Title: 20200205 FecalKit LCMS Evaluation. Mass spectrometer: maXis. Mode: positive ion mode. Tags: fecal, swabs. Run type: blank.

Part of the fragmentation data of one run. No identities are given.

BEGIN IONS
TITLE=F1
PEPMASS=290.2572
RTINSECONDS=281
80.915 9
90.947 18
109.009 7
130.866 9
144.072 8
162.898 11
168.041 7
199.007 7
200.837 9
208.932 7
215.122 10
220.911 7
227.941 8
229.176 9
233.084 11
238.906 10
242.242 22
243.240 8
244.073 10
255.019 7
268.083 8
290.254 100
END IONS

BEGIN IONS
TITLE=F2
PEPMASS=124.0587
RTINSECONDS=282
78.001 2
84.928 3
99.923 7
100.922 4
113.951 6
115.940 4
124.062 100
END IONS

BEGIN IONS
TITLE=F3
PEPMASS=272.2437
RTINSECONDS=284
99.016 28
112.057 24
141.075 32
152.954 28
173.068 30
174.967 24
177.141 25
186.869 29
198.065 28
198.888 27
207.014 23
215.047 26
234.288 28
235.998 24
237.205 25
247.893 27
250.915 32
254.238 100
255.106 24
260.936 26
262.052 26
272.242 81
END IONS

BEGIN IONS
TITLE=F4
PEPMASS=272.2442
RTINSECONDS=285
91.026 32
109.074 25
134.950 20
158.935 16
178.903 19
183.840 25
188.901 21
194.875 16
195.969 23
212.215 23
217.057 25
219.086 18
225.031 27
227.108 20
236.098 34
237.169 16
247.964 21
251.077 16
253.032 20
254.234 55
266.890 21
272.246 100
END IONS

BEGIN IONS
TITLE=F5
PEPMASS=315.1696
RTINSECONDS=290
84.930 16
131.010 12
134.920 12
145.054 16
156.085 10
157.100 10
183.997 13
191.967 11
192.860 11
218.010 10
218.045 11
244.960 15
254.145 11
255.136 13
267.892 18
278.203 11
281.888 11
285.005 12
291.093 10
293.896 13
313.132 11
315.170 100
END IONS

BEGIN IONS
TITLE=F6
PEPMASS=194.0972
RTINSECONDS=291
84.928 10
95.020 7
98.942 6
116.905 6
118.884 8
135.020 34
137.057 7
142.978 4
148.896 5
148.977 7
170.053 11
170.920 8
174.857 6
176.978 4
194.100 100
END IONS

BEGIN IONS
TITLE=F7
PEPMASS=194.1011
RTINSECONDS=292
84.929 5
95.020 6
102.941 5
107.022 5
113.108 9
118.892 6
125.940 12
130.976 17
131.905 8
135.021 22
148.999 5
151.089 5
155.020 7
156.042 5
159.094 7
165.049 5
177.011 5
177.033 6
184.812 7
185.031 6
187.989 6
194.098 100
END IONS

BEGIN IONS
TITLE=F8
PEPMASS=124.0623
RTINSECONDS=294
82.909 2
84.929 2
90.922 3
100.924 4
113.935 3
115.916 3
124.062 100
END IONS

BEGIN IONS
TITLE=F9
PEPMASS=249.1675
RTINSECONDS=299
125.064 32
130.977 10
149.918 9
153.004 12
173.075 7
185.986 11
187.008 12
189.833 8
190.092 8
194.904 9
194.952 8
199.073 14
207.018 12
207.060 12
208.973 8
211.095 10
212.905 8
220.105 11
222.995 10
224.932 16
235.046 7
249.167 100
END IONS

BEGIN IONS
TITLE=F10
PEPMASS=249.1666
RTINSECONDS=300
80.916 4
81.995 4
102.938 4
124.063 9
125.062 10
130.975 4
132.935 6
148.058 4
148.988 4
160.972 5
165.093 5
166.960 5
187.044 6
198.076 5
204.942 4
205.044 6
229.040 4
230.054 8
232.978 6
244.149 5
244.910 6
249.169 100
END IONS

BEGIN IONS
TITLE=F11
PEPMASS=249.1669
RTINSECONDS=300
112.029 9
117.068 11
125.064 14
130.972 8
148.995 6
150.920 8
166.985 10
172.965 8
178.142 7
182.991 10
185.822 9
188.888 8
196.977 8
202.913 12
206.914 7
207.131 7
225.032 9
226.933 8
243.077 6
245.046 7
246.920 11
249.169 100
END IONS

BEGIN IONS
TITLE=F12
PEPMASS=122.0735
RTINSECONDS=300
81.906 11
90.919 14
98.922 13
108.920 26
113.936 100
115.918 26
117.932 15
END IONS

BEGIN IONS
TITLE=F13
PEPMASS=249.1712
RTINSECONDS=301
79.956 45
80.916 47
124.064 74
125.064 100
128.960 35
138.897 37
144.905 36
153.998 22
165.066 35
166.915 37
171.943 48
188.009 37
189.039 49
191.047 28
191.087 34
204.935 32
206.123 35
206.910 33
207.127 29
208.050 27
236.001 42
237.075 65
END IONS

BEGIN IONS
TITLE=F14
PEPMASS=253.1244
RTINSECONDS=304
80.917 60
90.942 46
100.962 50
103.011 65
115.032 54
138.034 42
140.893 50
170.979 100
193.052 67
197.132 44
197.987 49
200.048 44
205.915 49
207.032 50
211.896 54
220.942 40
220.963 44
232.041 44
234.910 39
234.949 43
247.064 35
247.859 39
END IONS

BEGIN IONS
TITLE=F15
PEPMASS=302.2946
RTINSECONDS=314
84.931 6
111.052 8
114.979 6
123.058 8
125.002 6
147.093 7
152.882 7
167.987 8
197.058 6
200.017 10
218.956 6
221.093 8
236.910 7
238.855 6
240.179 7
254.905 7
256.870 11
266.128 7
284.283 9
285.154 8
287.085 7
302.295 100
END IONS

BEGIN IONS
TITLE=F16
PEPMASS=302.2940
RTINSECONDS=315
88.045 5
106.063 7
165.001 6
165.992 5
170.928 5
180.033 7
190.997 5
205.907 5
206.914 5
209.178 7
225.885 6
226.896 5
235.928 5
247.929 6
254.913 5
256.120 6
259.842 6
259.968 5
268.955 10
284.293 7
298.915 5
302.293 100
END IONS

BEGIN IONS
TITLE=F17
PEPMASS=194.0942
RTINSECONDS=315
83.056 17
84.928 14
112.963 22
114.888 9
118.911 9
135.021 100
149.945 14
150.018 22
152.951 17
153.071 17
166.846 18
167.001 15
174.846 11
176.979 13
END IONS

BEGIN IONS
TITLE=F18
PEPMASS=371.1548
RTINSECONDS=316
81.039 79
111.096 46
130.979 48
148.939 69
165.071 46
177.913 43
178.151 51
229.961 54
232.854 63
257.055 53
267.151 47
270.940 46
291.931 53
307.254 47
316.807 52
320.378 59
348.891 54
348.993 100
349.994 59
353.054 44
357.844 47
369.181 95
END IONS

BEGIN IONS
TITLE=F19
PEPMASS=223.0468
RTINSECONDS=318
101.921 22
114.944 12
131.049 13
136.967 14
158.949 9
158.988 16
159.949 7
160.933 9
162.943 8
168.956 9
176.094 14
181.964 12
182.821 9
189.000 12
192.968 10
192.982 13
204.064 10
207.014 76
208.993 8
209.014 23
220.954 17
223.045 100
END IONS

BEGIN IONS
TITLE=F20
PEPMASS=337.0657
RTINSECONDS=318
80.918 7
167.087 9
185.975 6
186.812 7
198.933 7
199.000 8
200.065 10
205.062 8
224.962 4
227.004 7
232.838 7
233.846 8
244.901 9
247.096 4
250.913 7
258.848 4
273.908 6
294.898 9
312.012 10
313.195 13
327.661 5
337.065 100
END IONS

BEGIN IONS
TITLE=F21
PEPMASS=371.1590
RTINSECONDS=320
109.037 10
125.969 10
138.979 11
143.061 11
183.948 18
218.911 11
247.879 11
250.125 12
264.022 12
279.956 12
281.986 14
284.850 10
312.151 11
315.836 12
318.986 11
346.893 17
348.019 15
356.040 15
358.005 16
369.166 14
369.269 24
371.156 100
END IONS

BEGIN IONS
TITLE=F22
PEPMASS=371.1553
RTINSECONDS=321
76.970 12
123.091 12
147.039 12
179.107 15
190.961 13
228.898 15
232.109 13
262.994 17
268.252 21
287.122 16
288.865 13
298.986 14
312.308 13
319.127 12
320.892 17
332.925 12
338.053 14
338.684 12
343.159 13
347.994 13
348.984 13
371.153 100
END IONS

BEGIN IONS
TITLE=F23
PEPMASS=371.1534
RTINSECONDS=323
129.031 7
188.944 7
220.897 8
243.920 8
247.117 7
247.969 8
249.204 8
251.078 7
255.018 9
271.925 11
280.962 9
289.972 10
297.978 7
312.675 8
325.128 7
329.987 10
330.207 9
336.896 11
357.057 7
357.717 7
369.142 7
371.154 100
END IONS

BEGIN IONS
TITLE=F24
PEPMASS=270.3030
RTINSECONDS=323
80.912 5
97.965 4
117.969 5
123.056 5
125.990 5
132.957 4
136.981 7
178.146 4
186.199 9
187.087 5
190.828 5
194.996 13
218.013 7
225.089 4
229.977 4
231.100 5
247.950 7
249.901 5
251.178 5
263.144 6
266.851 4
270.304 100
END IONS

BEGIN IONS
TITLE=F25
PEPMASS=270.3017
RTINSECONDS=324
84.927 2
101.029 2
122.074 2
126.980 2
155.082 3
168.903 2
175.007 2
177.084 2
178.899 2
186.203 14
214.108 3
222.175 4
224.923 2
233.170 2
234.943 2
235.189 3
248.893 2
248.983 2
252.894 2
252.997 2
254.202 2
270.303 100
END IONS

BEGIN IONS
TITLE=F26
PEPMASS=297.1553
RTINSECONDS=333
98.040 9
139.050 9
154.920 9
185.825 7
217.024 9
221.140 9
221.946 7
232.909 10
233.893 8
235.988 6
236.955 8
253.935 7
254.267 11
258.893 8
258.958 8
259.900 8
262.171 7
263.915 9
281.036 7
293.109 7
295.181 8
297.155 100
END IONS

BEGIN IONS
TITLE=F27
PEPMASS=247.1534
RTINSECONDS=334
81.037 11
84.033 10
106.058 7
124.010 10
124.062 100
125.963 13
133.043 10
133.074 11
160.851 11
164.929 16
189.075 10
192.988 11
201.057 13
205.060 14
206.949 9
212.129 21
222.952 8
232.838 9
END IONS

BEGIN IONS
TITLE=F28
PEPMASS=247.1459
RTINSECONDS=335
124.062 100
124.157 3
125.064 7
126.003 6
129.045 4
138.972 5
149.999 5
151.090 6
166.921 8
166.957 5
186.824 8
202.944 11
218.852 7
220.003 12
227.095 7
END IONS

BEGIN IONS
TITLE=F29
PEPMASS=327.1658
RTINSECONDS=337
107.023 41
128.090 51
130.975 41
138.910 44
165.068 47
211.065 60
223.066 42
235.191 46
240.896 46
244.901 100
247.152 53
255.931 55
261.888 52
274.103 52
274.897 43
275.116 46
279.255 41
285.272 49
290.074 41
295.188 44
302.923 55
325.090 57
END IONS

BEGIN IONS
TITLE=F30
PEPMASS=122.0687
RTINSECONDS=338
80.913 3
84.933 4
88.916 6
89.910 5
94.926 5
98.912 3
99.917 12
103.982 4
105.044 3
113.936 31
114.936 4
122.070 100
END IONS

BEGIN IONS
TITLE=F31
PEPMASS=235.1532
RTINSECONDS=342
84.930 5
98.946 4
99.959 11
116.970 4
123.018 4
130.980 5
133.945 7
155.976 5
157.972 5
179.089 31
180.091 7
188.907 5
188.942 5
193.111 6
193.975 9
194.996 5
195.969 5
201.932 4
211.991 4
222.063 5
229.910 4
235.156 100
END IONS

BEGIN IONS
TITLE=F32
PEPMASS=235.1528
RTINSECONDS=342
84.926 7
109.894 6
125.032 6
136.897 7
149.917 6
162.074 8
169.932 6
172.998 6
176.010 6
179.080 10
188.857 10
193.956 6
195.046 6
198.893 7
203.113 9
210.847 6
212.126 7
212.966 5
213.917 9
223.121 6
230.979 8
235.152 100
END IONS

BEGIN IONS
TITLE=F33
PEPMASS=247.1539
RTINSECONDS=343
99.088 6
124.060 100
125.066 14
139.048 5
140.053 8
159.033 5
166.904 9
169.027 9
172.076 8
182.086 6
184.091 6
185.985 6
193.096 7
204.870 4
212.124 3
220.952 6
221.131 5
222.910 8
223.123 9
229.100 5
229.156 5
247.153 8
END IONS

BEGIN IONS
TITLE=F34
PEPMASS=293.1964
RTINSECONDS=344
80.918 10
117.934 13
123.014 11
125.958 11
147.891 19
179.041 12
179.080 11
206.965 11
210.815 10
224.954 11
226.933 9
227.936 10
228.016 10
228.834 11
230.830 17
241.917 12
248.901 10
260.044 12
268.997 9
282.070 12
288.133 10
293.196 100
END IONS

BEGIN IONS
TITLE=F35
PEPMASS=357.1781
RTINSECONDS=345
84.928 9
125.031 15
138.040 11
143.971 12
196.938 10
211.068 14
224.913 11
232.820 9
244.901 10
272.128 13
279.974 10
289.158 9
306.948 10
313.994 10
316.879 10
320.821 9
324.384 12
327.170 18
332.284 10
337.379 13
355.186 11
357.180 100
END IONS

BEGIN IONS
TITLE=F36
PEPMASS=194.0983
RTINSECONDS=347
84.930 9
115.997 10
125.947 10
130.865 11
135.020 62
136.914 13
146.976 6
148.963 9
151.088 10
151.914 10
152.930 16
152.948 9
152.999 7
154.084 6
154.939 8
167.007 17
169.938 9
171.007 10
174.960 15
178.885 11
180.065 12
194.099 100
END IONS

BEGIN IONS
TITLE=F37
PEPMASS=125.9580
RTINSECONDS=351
84.930 100
98.931 5
102.940 12
115.916 5
116.947 6
END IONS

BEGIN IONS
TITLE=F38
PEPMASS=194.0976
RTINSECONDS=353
76.895 8
81.986 12
90.937 9
133.945 10
134.127 12
135.018 20
137.025 9
140.902 8
141.030 8
143.066 8
151.090 4
151.956 8
151.997 7
152.940 8
153.919 10
160.967 9
166.850 6
169.923 11
170.937 7
172.957 9
176.115 10
194.098 100
END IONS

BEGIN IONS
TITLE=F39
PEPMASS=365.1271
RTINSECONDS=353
80.919 8
123.055 8
130.977 8
134.854 9
151.959 12
158.035 10
162.920 9
206.903 9
224.086 10
229.017 11
249.938 10
252.964 8
284.896 11
303.125 8
316.905 9
331.021 9
331.048 10
339.999 10
356.717 18
359.950 13
363.119 9
365.129 100
END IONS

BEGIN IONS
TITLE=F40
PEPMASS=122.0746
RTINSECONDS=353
79.908 23
80.908 24
80.950 24
81.905 54
90.917 29
98.921 31
100.912 48
108.920 26
108.928 32
111.006 18
112.942 54
113.937 100
114.921 24
115.916 28
END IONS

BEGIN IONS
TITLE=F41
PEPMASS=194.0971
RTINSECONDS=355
93.924 7
95.054 5
112.963 6
116.924 6
126.978 5
130.940 5
135.019 21
135.056 8
137.111 4
137.943 6
151.089 11
151.934 4
153.104 4
155.044 3
176.987 6
179.889 8
185.120 8
194.097 100
END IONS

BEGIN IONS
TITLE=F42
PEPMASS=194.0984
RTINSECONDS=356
80.915 7
83.052 6
84.929 9
97.033 6
97.962 8
99.959 5
107.055 6
108.935 6
109.037 6
135.020 18
151.937 6
152.918 5
156.009 6
158.005 7
161.066 9
161.933 6
169.928 5
170.935 6
175.058 5
178.118 6
180.941 5
194.098 100
END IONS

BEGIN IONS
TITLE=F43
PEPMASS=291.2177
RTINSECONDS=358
78.990 10
80.914 7
81.038 9
109.073 7
133.946 9
135.965 10
174.946 9
208.958 7
211.025 10
218.949 7
224.887 12
224.982 8
233.106 9
235.027 9
235.077 10
244.866 11
269.999 11
270.921 12
272.258 9
272.998 9
274.071 8
291.216 100
END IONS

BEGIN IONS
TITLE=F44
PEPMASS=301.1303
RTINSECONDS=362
82.912 67
85.036 94
136.916 85
151.089 57
153.997 57
157.996 52
163.079 87
164.887 63
167.048 56
168.999 54
191.855 54
191.885 74
198.997 65
216.907 74
234.168 69
236.843 65
239.167 67
239.877 56
246.958 69
255.922 100
258.909 74
281.067 80
END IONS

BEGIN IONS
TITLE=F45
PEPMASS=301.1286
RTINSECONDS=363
82.911 7
83.053 7
114.894 8
130.981 9
133.944 13
135.935 7
136.890 8
172.014 8
184.997 10
198.992 7
209.061 9
225.092 8
238.944 10
241.930 10
242.034 8
263.050 7
265.093 8
266.008 8
280.808 9
297.032 7
299.345 7
301.131 100
END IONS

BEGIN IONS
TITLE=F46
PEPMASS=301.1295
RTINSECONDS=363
132.942 9
150.082 10
166.931 11
183.084 11
186.873 13
204.088 10
205.067 9
221.173 9
231.032 9
236.875 15
241.009 14
243.888 11
256.827 9
260.986 9
264.798 10
270.886 12
273.824 11
277.105 12
297.024 10
297.051 13
299.344 12
301.131 100
END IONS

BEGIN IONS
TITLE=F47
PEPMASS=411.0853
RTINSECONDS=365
117.971 9
136.894 9
146.952 9
168.123 9
203.109 8
204.002 8
207.090 11
234.962 12
261.109 8
282.877 11
321.653 8
323.215 15
341.085 11
342.124 9
344.824 10
367.894 8
368.874 8
370.887 8
371.175 10
405.100 8
409.246 13
411.087 100
END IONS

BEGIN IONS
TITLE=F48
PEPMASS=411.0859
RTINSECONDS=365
112.084 4
130.980 3
169.061 3
189.028 3
217.876 3
225.061 3
241.056 3
243.061 5
252.952 4
288.791 3
323.183 4
331.250 5
332.957 3
334.873 5
338.941 3
339.229 4
340.339 3
351.036 3
355.205 4
374.870 3
409.290 4
411.086 100
END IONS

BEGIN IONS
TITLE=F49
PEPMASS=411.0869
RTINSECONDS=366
83.052 3
99.016 3
136.017 3
151.129 2
156.998 3
170.972 3
195.863 3
211.021 3
247.942 3
250.796 3
260.959 3
261.979 3
276.036 3
278.256 3
295.188 3
359.288 3
370.179 3
371.986 3
381.946 3
400.876 3
409.111 3
411.089 100
END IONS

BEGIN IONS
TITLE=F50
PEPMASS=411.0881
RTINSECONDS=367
97.034 3
97.070 4
97.936 3
123.057 5
151.086 3
169.024 3
234.928 4
238.123 3
239.052 3
292.940 4
312.280 3
317.899 4
318.850 3
348.275 5
349.851 3
350.954 3
360.888 4
365.042 3
375.268 3
385.197 4
409.169 4
411.085 100
END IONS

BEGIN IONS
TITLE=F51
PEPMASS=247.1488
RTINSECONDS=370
111.089 5
118.905 6
123.006 5
124.062 100
125.066 29
132.956 5
148.065 8
165.022 5
169.064 6
180.959 5
185.105 12
186.927 5
188.939 4
189.101 5
203.939 6
204.892 4
212.130 11
221.130 6
223.014 4
231.057 4
242.938 6
247.152 20
END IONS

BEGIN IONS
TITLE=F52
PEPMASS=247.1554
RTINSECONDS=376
117.045 6
124.061 100
125.068 6
134.967 6
143.975 7
159.072 8
179.999 11
180.867 7
183.014 7
185.114 6
196.965 6
203.121 21
204.980 10
205.112 6
206.118 11
212.134 6
212.822 13
221.133 34
227.074 8
234.045 7
243.084 6
247.155 13
END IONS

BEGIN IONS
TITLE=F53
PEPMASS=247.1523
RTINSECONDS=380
88.008 6
97.992 7
99.959 5
124.062 100
125.065 9
131.046 5
140.010 4
142.975 4
148.064 10
163.084 6
171.090 6
171.902 3
176.104 7
199.023 4
204.935 6
206.121 5
212.126 14
221.132 5
228.121 4
231.045 4
232.917 5
247.153 21
END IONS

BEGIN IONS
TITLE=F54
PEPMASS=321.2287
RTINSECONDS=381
97.074 10
98.960 14
115.046 12
126.945 12
146.976 10
153.001 10
191.843 11
193.063 7
203.096 17
223.074 8
230.900 12
235.105 10
255.069 17
255.717 11
259.152 12
259.898 12
261.090 11
277.023 23
277.133 10
277.828 13
283.044 15
321.227 100
END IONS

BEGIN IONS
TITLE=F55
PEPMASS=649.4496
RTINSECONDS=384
123.014 11
194.915 12
209.062 16
224.992 12
235.120 12
253.068 10
338.987 13
344.216 11
361.256 11
372.823 11
431.316 11
557.923 11
562.295 12
571.973 13
590.133 13
599.856 12
607.482 10
628.630 10
644.617 13
646.388 15
647.023 17
649.446 100
END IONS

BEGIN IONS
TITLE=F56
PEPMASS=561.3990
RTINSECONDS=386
154.072 13
183.079 17
200.994 13
206.989 12
225.092 12
280.932 14
331.161 15
335.011 12
336.803 12
377.997 14
385.072 16
386.153 18
389.970 12
398.161 17
436.854 14
474.898 15
507.510 15
510.083 13
526.861 12
539.817 12
559.267 12
561.399 100
END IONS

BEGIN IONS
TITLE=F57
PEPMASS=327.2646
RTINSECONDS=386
76.974 100
97.072 41
124.994 27
125.106 41
131.040 29
140.947 27
144.070 34
148.039 43
174.862 31
193.102 34
208.860 34
209.060 32
214.924 35
244.158 27
245.881 31
263.832 33
283.981 44
295.014 38
305.195 28
310.298 29
316.947 35
325.150 42
END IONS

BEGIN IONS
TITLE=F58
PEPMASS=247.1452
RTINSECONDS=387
124.062 100
124.144 6
125.060 9
148.062 9
162.087 5
176.106 5
178.869 5
185.038 6
188.940 5
189.146 5
194.120 7
203.116 11
206.122 6
212.128 16
219.942 5
220.747 6
222.998 5
223.138 6
226.961 4
235.021 5
237.893 5
243.107 5
END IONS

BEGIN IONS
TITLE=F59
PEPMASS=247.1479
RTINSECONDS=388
80.917 7
100.944 5
124.033 7
124.061 100
125.063 13
137.962 7
138.980 4
174.873 7
174.927 5
176.102 7
177.107 9
185.110 9
195.109 4
197.023 8
198.909 5
203.125 6
206.124 4
207.125 7
212.128 11
221.133 17
229.027 5
247.148 15
END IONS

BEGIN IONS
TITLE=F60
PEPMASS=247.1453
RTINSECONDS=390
83.056 4
93.040 4
124.061 100
125.061 8
136.909 4
148.065 11
165.103 3
176.107 4
176.991 4
177.073 4
185.112 14
189.024 4
191.044 4
204.117 5
206.121 7
212.124 4
217.052 6
222.097 5
225.092 6
227.169 5
238.137 4
242.942 4
END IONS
